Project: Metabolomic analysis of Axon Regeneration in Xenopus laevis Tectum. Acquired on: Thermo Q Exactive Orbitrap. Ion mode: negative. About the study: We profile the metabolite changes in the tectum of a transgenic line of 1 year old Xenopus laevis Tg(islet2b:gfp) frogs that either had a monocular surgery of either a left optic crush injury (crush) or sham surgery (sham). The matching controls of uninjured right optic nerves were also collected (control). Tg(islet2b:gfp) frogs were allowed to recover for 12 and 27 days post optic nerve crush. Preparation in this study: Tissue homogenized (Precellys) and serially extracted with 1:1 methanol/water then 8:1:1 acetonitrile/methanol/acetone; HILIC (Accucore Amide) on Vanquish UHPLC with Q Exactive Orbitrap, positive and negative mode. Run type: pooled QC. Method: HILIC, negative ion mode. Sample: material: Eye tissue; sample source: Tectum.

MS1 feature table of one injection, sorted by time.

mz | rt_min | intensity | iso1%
132.9224 | 0.08 | 9.5e5 | -
172.0833 | 0.08 | 3.0e5 | -
80.9736 | 0.11 | 5.7e5 | -
101.0232 | 0.11 | 7.3e4 | -
107.9926 | 0.17 | 5.4e4 | -
91.0042 | 0.18 | 4.4e5 | -
132.8666 | 0.18 | 1.2e5 | -
91.0140 | 0.18 | 6.7e4 | -
140.9851 | 0.20 | 5.0e5 | -
172.0912 | 0.20 | 3.5e5 | 20
160.8410 | 0.20 | 1.2e5 | -
116.9197 | 0.22 | 1.2e6 | -
132.9224 | 0.22 | 1.1e6 | -
142.9279 | 0.22 | 7.8e5 | -
99.9245 | 0.22 | 2.8e5 | -
172.0821 | 0.22 | 1.7e5 | -
156.0557 | 0.22 | 1.7e5 | -
212.9102 | 0.22 | 1.5e5 | -
346.1867 | 0.22 | 5.7e4 | -
172.0783 | 0.22 | 4.8e4 | -
297.7332 | 0.24 | 7.0e5 | -
135.8938 | 0.24 | 6.3e5 | -
295.7361 | 0.24 | 4.9e5 | 18
299.7304 | 0.24 | 3.4e5 | -
114.9329 | 0.24 | 2.3e5 | -
216.8534 | 0.24 | 2.0e5 | -
118.9296 | 0.24 | 5.1e4 | -
174.9553 | 0.24 | 4.8e4 | -
139.0009 | 0.29 | 1.8e5 | -
162.8378 | 0.29 | 8.0e4 | -
103.0137 | 0.31 | 2.2e5 | -
144.9190 | 0.31 | 8.1e4 | -
104.9527 | 0.31 | 5.3e4 | -
150.8884 | 0.31 | 5.0e4 | -
82.9706 | 0.32 | 1.9e5 | -
156.0558 | 0.32 | 1.2e5 | -
189.9309 | 0.34 | 4.3e5 | -
102.9556 | 0.34 | 1.5e5 | -
135.8938 | 0.36 | 6.0e5 | -
162.8378 | 0.38 | 9.2e4 | -
179.8915 | 0.38 | 4.9e4 | -
142.9280 | 0.39 | 6.7e5 | -
297.7333 | 0.39 | 6.3e5 | -
146.9209 | 0.39 | 5.0e5 | -
295.7362 | 0.39 | 4.5e5 | -
172.0837 | 0.39 | 4.0e5 | -
318.0189 | 0.39 | 3.4e5 | -
137.8908 | 0.39 | 2.7e5 | -
172.0908 | 0.39 | 2.7e5 | -
99.9245 | 0.39 | 2.5e5 | -
307.9902 | 0.39 | 1.9e5 | 15
128.9585 | 0.39 | 1.7e5 | -
157.9001 | 0.39 | 1.7e5 | -
133.9226 | 0.39 | 1.5e5 | 12
219.0965 | 0.39 | 9.4e4 | -
138.8891 | 0.39 | 7.5e4 | -
193.8150 | 0.41 | 5.0e5 | -
118.9231 | 0.41 | 2.7e5 | -
172.0929 | 0.41 | 2.1e5 | -
156.0558 | 0.41 | 1.5e5 | -
200.8050 | 0.41 | 1.3e5 | -
144.9255 | 0.41 | 8.1e4 | -
172.0633 | 0.41 | 6.1e4 | -
192.9283 | 0.43 | 1.9e5 | -
82.9706 | 0.43 | 1.8e5 | -
235.9259 | 0.45 | 2.8e5 | -
231.9315 | 0.45 | 2.4e5 | -
114.9329 | 0.45 | 2.1e5 | -
145.9408 | 0.45 | 1.2e5 | -
118.9258 | 0.45 | 1.1e5 | -
244.8487 | 0.45 | 5.0e4 | -
140.9851 | 0.48 | 4.1e5 | -
103.0137 | 0.50 | 2.4e5 | -
142.9280 | 0.52 | 9.4e5 | -
135.8938 | 0.52 | 8.8e5 | 8
297.7333 | 0.52 | 6.9e5 | -
113.9251 | 0.52 | 6.3e5 | -
295.7362 | 0.52 | 6.0e5 | -
117.9180 | 0.52 | 4.5e5 | -
117.9275 | 0.52 | 4.0e5 | -
132.8992 | 0.52 | 4.0e5 | -
189.9310 | 0.52 | 3.8e5 | -
299.7304 | 0.52 | 3.4e5 | -
216.8535 | 0.52 | 2.1e5 | -
100.9322 | 0.52 | 1.6e5 | -
133.9226 | 0.52 | 1.5e5 | -
134.8962 | 0.52 | 1.4e5 | -
117.9238 | 0.52 | 1.1e5 | -
130.9279 | 0.52 | 7.4e4 | -
158.9382 | 0.52 | 5.8e4 | -
200.8583 | 0.52 | 5.5e4 | -
90.9323 | 0.52 | 5.3e4 | -
118.9258 | 0.53 | 1.0e5 | -
167.8360 | 0.57 | 5.9e5 | -
140.9851 | 0.57 | 4.7e5 | -
172.0911 | 0.57 | 3.4e5 | -
156.0558 | 0.57 | 1.5e5 | -
231.0708 | 0.57 | 5.2e4 | -
103.0137 | 0.59 | 2.8e5 | -
82.9706 | 0.59 | 2.0e5 | -
83.0238 | 0.59 | 6.9e4 | -
106.0399 | 0.59 | 6.4e4 | -
91.9977 | 0.60 | 2.7e5 | -
130.9563 | 0.62 | 9.8e4 | -
116.9197 | 0.64 | 1.2e6 | -
132.9225 | 0.64 | 8.9e5 | -
142.9281 | 0.64 | 6.2e5 | -
297.7334 | 0.64 | 5.9e5 | -
113.9251 | 0.64 | 4.8e5 | -
295.7362 | 0.64 | 4.4e5 | -
146.9209 | 0.64 | 3.4e5 | -
299.7305 | 0.64 | 3.3e5 | -
117.9180 | 0.64 | 2.9e5 | -
318.0190 | 0.64 | 1.8e5 | -
133.9226 | 0.64 | 1.2e5 | -
100.9322 | 0.64 | 1.2e5 | -
164.0040 | 0.66 | 9.9e4 | -
373.2388 | 0.67 | 1.9e5 | -
301.2176 | 0.67 | 1.3e5 | -
266.1515 | 0.67 | 1.1e5 | -
293.1795 | 0.67 | 9.7e4 | -
90.9935 | 0.67 | 6.8e4 | -
655.4738 | 0.67 | 6.6e4 | -
140.9851 | 0.69 | 4.5e5 | -
172.0835 | 0.69 | 4.2e5 | -
132.8668 | 0.69 | 2.6e5 | -
135.9700 | 0.69 | 1.8e5 | -
128.9585 | 0.69 | 1.8e5 | -
162.8379 | 0.69 | 1.5e5 | -
189.9206 | 0.69 | 8.2e4 | -
162.8417 | 0.69 | 7.3e4 | -
164.8387 | 0.69 | 5.3e4 | -
142.9281 | 0.71 | 5.3e5 | -
193.8151 | 0.71 | 4.6e5 | -
137.8908 | 0.71 | 2.4e5 | -
194.9238 | 0.71 | 8.3e4 | -
138.8890 | 0.71 | 6.7e4 | -
386.0749 | 0.74 | 7.4e4 | -
150.8885 | 0.74 | 6.9e4 | -
164.8350 | 0.74 | 6.0e4 | -
173.0844 | 0.76 | 7.7e5 | -
297.7334 | 0.76 | 7.7e5 | -
295.7362 | 0.76 | 5.5e5 | -
140.9851 | 0.76 | 4.5e5 | -
174.0940 | 0.76 | 3.6e5 | -
264.1357 | 0.76 | 3.5e5 | -
299.7305 | 0.76 | 3.4e5 | -
160.8410 | 0.76 | 3.1e5 | -
139.0010 | 0.76 | 2.8e5 | -
162.8381 | 0.76 | 2.7e5 | -
156.0559 | 0.76 | 1.9e5 | 11
164.0039 | 0.76 | 1.8e5 | -
168.9887 | 0.76 | 1.3e5 | -
287.1517 | 0.76 | 9.0e4 | -
195.8048 | 0.76 | 7.7e4 | -
500.3286 | 0.76 | 5.8e4 | -
132.8668 | 0.78 | 4.1e5 | -
103.0137 | 0.78 | 2.3e5 | -
91.0111 | 0.78 | 1.0e5 | -
90.9936 | 0.78 | 9.7e4 | -
197.8019 | 0.78 | 6.2e4 | -
80.9736 | 0.80 | 5.4e5 | -
219.0144 | 0.80 | 1.4e5 | -
799.5591 | 0.80 | 5.7e4 | -
226.9782 | 0.81 | 1.0e6 | -
68.9944 | 0.81 | 8.7e5 | -
140.9851 | 0.81 | 3.6e5 | -
112.9866 | 0.81 | 2.8e5 | -
248.9604 | 0.81 | 2.1e5 | -
197.8021 | 0.85 | 1.1e5 | -
498.2803 | 0.87 | 1.1e6 | -
194.9054 | 0.87 | 1.1e6 | -
159.8444 | 0.87 | 1.0e6 | -
161.8414 | 0.87 | 9.8e5 | -
484.2645 | 0.87 | 9.3e5 | 25
355.1586 | 0.87 | 9.1e5 | 7
594.3227 | 0.87 | 8.3e5 | -
216.8536 | 0.87 | 8.1e5 | -
187.0414 | 0.87 | 8.0e5 | -
173.8285 | 0.87 | 6.0e5 | -
135.9700 | 0.87 | 6.0e5 | -
80.9736 | 0.87 | 5.4e5 | -
363.2101 | 0.87 | 5.3e5 | 27
438.2437 | 0.87 | 5.1e5 | 21
383.1900 | 0.87 | 4.9e5 | -
512.2957 | 0.87 | 4.7e5 | -
373.2388 | 0.87 | 4.5e5 | 22
162.8380 | 0.87 | 4.4e5 | -
210.0614 | 0.87 | 4.3e5 | -
139.0010 | 0.87 | 4.2e5 | -
211.0180 | 0.87 | 3.5e5 | -
155.8733 | 0.87 | 3.4e5 | -
82.9529 | 0.87 | 3.4e5 | -
301.2176 | 0.87 | 3.4e5 | 23
212.9789 | 0.87 | 3.1e5 | -
293.1797 | 0.87 | 3.0e5 | -
158.9003 | 0.87 | 2.8e5 | -
206.0125 | 0.87 | 2.8e5 | -
309.1017 | 0.87 | 2.7e5 | 13
162.8417 | 0.87 | 2.6e5 | -
191.0000 | 0.87 | 2.6e5 | -
178.8798 | 0.87 | 2.6e5 | -
264.0088 | 0.87 | 2.6e5 | -
163.8384 | 0.87 | 2.5e5 | -
122.9747 | 0.87 | 2.4e5 | -
82.9706 | 0.87 | 2.3e5 | -
186.0450 | 0.87 | 2.1e5 | -
179.0278 | 0.87 | 2.1e5 | -
164.8387 | 0.87 | 2.1e5 | -
349.2386 | 0.87 | 1.9e5 | -
397.2748 | 0.87 | 1.8e5 | -
221.9027 | 0.87 | 1.8e5 | -
190.8426 | 0.87 | 1.7e5 | -
473.2830 | 0.87 | 1.7e5 | 26
309.1746 | 0.87 | 1.6e5 | -
399.2841 | 0.87 | 1.6e5 | -
203.0644 | 0.87 | 1.6e5 | -
105.9593 | 0.87 | 1.5e5 | -
87.0022 | 0.87 | 1.5e5 | -
335.0517 | 0.87 | 1.4e5 | 23
239.0596 | 0.87 | 1.4e5 | -
420.2511 | 0.87 | 1.4e5 | -
401.1430 | 0.87 | 1.4e5 | -
195.9054 | 0.87 | 1.3e5 | -
298.9433 | 0.87 | 1.3e5 | -
155.9057 | 0.87 | 1.3e5 | -
329.2489 | 0.87 | 1.3e5 | -
213.7839 | 0.87 | 1.2e5 | -
526.3114 | 0.87 | 1.2e5 | -
180.8780 | 0.87 | 1.1e5 | -
489.2781 | 0.87 | 1.1e5 | -
437.2218 | 0.87 | 1.1e5 | -
196.9010 | 0.87 | 1.1e5 | -
190.0036 | 0.87 | 1.1e5 | -
540.3273 | 0.87 | 1.0e5 | -
381.0572 | 0.87 | 1.0e5 | -
353.2008 | 0.87 | 9.9e4 | -
170.8325 | 0.87 | 9.8e4 | -
174.8389 | 0.87 | 9.3e4 | -
313.0789 | 0.87 | 9.2e4 | -
382.1775 | 0.87 | 8.8e4 | -
172.8418 | 0.87 | 8.8e4 | -
429.1742 | 0.87 | 8.7e4 | -
235.9184 | 0.87 | 8.5e4 | -
166.8343 | 0.87 | 8.1e4 | -
92.9268 | 0.87 | 7.3e4 | -
215.0730 | 0.87 | 7.3e4 | -
192.8394 | 0.87 | 7.2e4 | -
655.4742 | 0.87 | 7.2e4 | -
596.3291 | 0.87 | 7.1e4 | -
417.2111 | 0.87 | 6.9e4 | -
437.2469 | 0.87 | 6.9e4 | -
293.0871 | 0.87 | 6.9e4 | -
279.1639 | 0.87 | 6.7e4 | -
259.9631 | 0.87 | 6.4e4 | -
395.2207 | 0.87 | 6.4e4 | -
343.2283 | 0.87 | 6.4e4 | -
183.0109 | 0.87 | 6.2e4 | -
496.3075 | 0.87 | 6.2e4 | -
162.9021 | 0.87 | 6.1e4 | -
796.4799 | 0.87 | 6.1e4 | -
246.9475 | 0.87 | 6.0e4 | -
192.9109 | 0.87 | 5.9e4 | -
500.2868 | 0.87 | 5.9e4 | -
466.2749 | 0.87 | 5.6e4 | -
271.1361 | 0.87 | 5.6e4 | -
79.9556 | 0.87 | 5.6e4 | -
170.8629 | 0.87 | 5.5e4 | -
148.9517 | 0.87 | 5.3e4 | -
250.1119 | 0.87 | 5.1e4 | -
474.3228 | 0.87 | 4.9e4 | -
218.8169 | 0.88 | 5.1e5 | -
172.0917 | 0.88 | 3.1e5 | -
102.9557 | 0.88 | 2.4e5 | -
197.8025 | 0.88 | 1.8e5 | -
207.8364 | 0.88 | 1.6e5 | -
256.8220 | 0.88 | 1.3e5 | -
205.8393 | 0.88 | 1.3e5 | -
253.8269 | 0.88 | 1.2e5 | -
118.9258 | 0.88 | 1.1e5 | -
258.8192 | 0.88 | 1.0e5 | -
418.0722 | 0.88 | 1.0e5 | -
179.9021 | 0.88 | 1.0e5 | -
416.0750 | 0.88 | 9.4e4 | -
169.8733 | 0.88 | 7.3e4 | -
104.9527 | 0.88 | 7.2e4 | -
199.7990 | 0.88 | 6.8e4 | -
353.2156 | 0.88 | 5.5e4 | -
297.8694 | 0.88 | 5.5e4 | -
189.8609 | 0.88 | 5.3e4 | -
269.7890 | 0.90 | 5.9e4 | -
321.2108 | 0.90 | 5.1e4 | -
700.4378 | 0.92 | 6.9e4 | -
347.2232 | 0.92 | 5.4e4 | -
182.9963 | 0.94 | 1.9e5 | -
160.0066 | 0.94 | 1.1e5 | -
236.0960 | 0.94 | 5.2e4 | -
165.0005 | 0.95 | 1.0e6 | -
160.8409 | 0.95 | 8.8e5 | -
132.9225 | 0.95 | 8.3e5 | -
162.8381 | 0.95 | 8.0e5 | -
381.1743 | 0.95 | 7.6e5 | 21
234.8199 | 0.95 | 7.0e5 | -
259.8165 | 0.95 | 6.8e5 | -
117.9276 | 0.95 | 5.5e5 | 6
220.8141 | 0.95 | 5.1e5 | -
427.1586 | 0.95 | 4.9e5 | 21
172.0838 | 0.95 | 4.3e5 | -
138.8891 | 0.95 | 4.1e5 | -
99.9245 | 0.95 | 3.4e5 | -
213.9107 | 0.95 | 3.2e5 | -
470.2488 | 0.95 | 3.2e5 | -
499.2837 | 0.95 | 3.1e5 | -
224.8267 | 0.95 | 3.0e5 | -
253.7940 | 0.95 | 2.8e5 | -
154.8679 | 0.95 | 2.7e5 | -
114.9330 | 0.95 | 2.5e5 | -
164.8360 | 0.95 | 2.4e5 | -
459.1975 | 0.95 | 2.4e5 | -
241.7579 | 0.95 | 2.1e5 | -
236.8169 | 0.95 | 2.1e5 | -
128.9585 | 0.95 | 2.0e5 | -
118.9231 | 0.95 | 1.9e5 | -
176.8743 | 0.95 | 1.9e5 | -
301.7277 | 0.95 | 1.9e5 | -
222.8112 | 0.95 | 1.8e5 | -
210.9161 | 0.95 | 1.8e5 | -
186.8636 | 0.95 | 1.8e5 | -
464.0750 | 0.95 | 1.8e5 | -
279.7675 | 0.95 | 1.7e5 | -
461.1946 | 0.95 | 1.6e5 | -
243.7552 | 0.95 | 1.5e5 | -
156.8650 | 0.95 | 1.5e5 | -
239.7603 | 0.95 | 1.5e5 | -
490.0722 | 0.95 | 1.5e5 | -
466.0719 | 0.95 | 1.5e5 | -
217.8537 | 0.95 | 1.5e5 | -
277.7704 | 0.95 | 1.4e5 | -
488.0750 | 0.95 | 1.4e5 | -
235.8201 | 0.95 | 1.4e5 | -
218.1297 | 0.95 | 1.3e5 | -
151.8733 | 0.95 | 1.3e5 | -
259.7725 | 0.95 | 1.2e5 | -
442.0907 | 0.95 | 1.2e5 | -
136.8610 | 0.95 | 1.2e5 | -
513.2989 | 0.95 | 1.2e5 | -
293.7416 | 0.95 | 1.2e5 | -
162.9816 | 0.95 | 1.2e5 | -
124.9540 | 0.95 | 1.1e5 | -
356.1625 | 0.95 | 1.1e5 | -
444.0877 | 0.95 | 1.1e5 | -
118.8985 | 0.95 | 1.0e5 | -
211.7859 | 0.95 | 1.0e5 | -
178.8435 | 0.95 | 1.0e5 | -
384.1938 | 0.95 | 9.5e4 | -
188.8606 | 0.95 | 9.3e4 | -
100.9323 | 0.95 | 8.9e4 | -
196.8523 | 0.95 | 8.7e4 | -
117.9239 | 0.95 | 8.6e4 | -
158.9383 | 0.95 | 8.1e4 | -
214.8591 | 0.95 | 7.9e4 | -
261.8134 | 0.95 | 7.7e4 | -
307.9903 | 0.95 | 7.7e4 | -
228.9057 | 0.95 | 7.7e4 | -
444.1063 | 0.95 | 7.4e4 | -
353.1642 | 0.95 | 7.0e4 | -
268.1822 | 0.95 | 6.8e4 | -
215.7811 | 0.95 | 6.7e4 | -
463.1916 | 0.95 | 6.6e4 | -
328.8502 | 0.95 | 6.5e4 | -
172.1110 | 0.95 | 5.9e4 | -
87.7256 | 0.95 | 5.7e4 | -
112.9962 | 0.95 | 5.7e4 | -
492.0691 | 0.95 | 5.5e4 | -
636.3701 | 0.95 | 5.3e4 | -
112.9523 | 0.95 | 5.2e4 | -
91.0256 | 0.95 | 5.1e4 | -
141.9959 | 0.95 | 5.0e4 | -
231.9316 | 0.97 | 7.7e5 | 4
171.8299 | 0.97 | 6.7e5 | -
403.1587 | 0.97 | 5.7e5 | 18
245.9474 | 0.97 | 5.0e5 | -
136.8621 | 0.97 | 4.1e5 | -
158.9903 | 0.97 | 3.5e5 | -
210.0615 | 0.97 | 3.3e5 | -
595.3262 | 0.97 | 2.9e5 | -
353.1429 | 0.97 | 2.7e5 | -
287.0024 | 0.97 | 1.9e5 | -
209.0677 | 0.97 | 1.5e5 | -
325.0591 | 0.97 | 1.4e5 | -
321.1744 | 0.97 | 1.3e5 | -
180.8415 | 0.97 | 7.1e4 | -
187.9413 | 0.97 | 7.0e4 | -
210.9688 | 0.97 | 7.0e4 | -
168.8356 | 0.97 | 6.4e4 | -
213.9636 | 0.97 | 6.2e4 | -
269.1220 | 0.97 | 6.2e4 | -
138.8592 | 0.97 | 6.1e4 | -
275.8243 | 0.97 | 5.8e4 | -
265.1390 | 0.97 | 5.3e4 | -
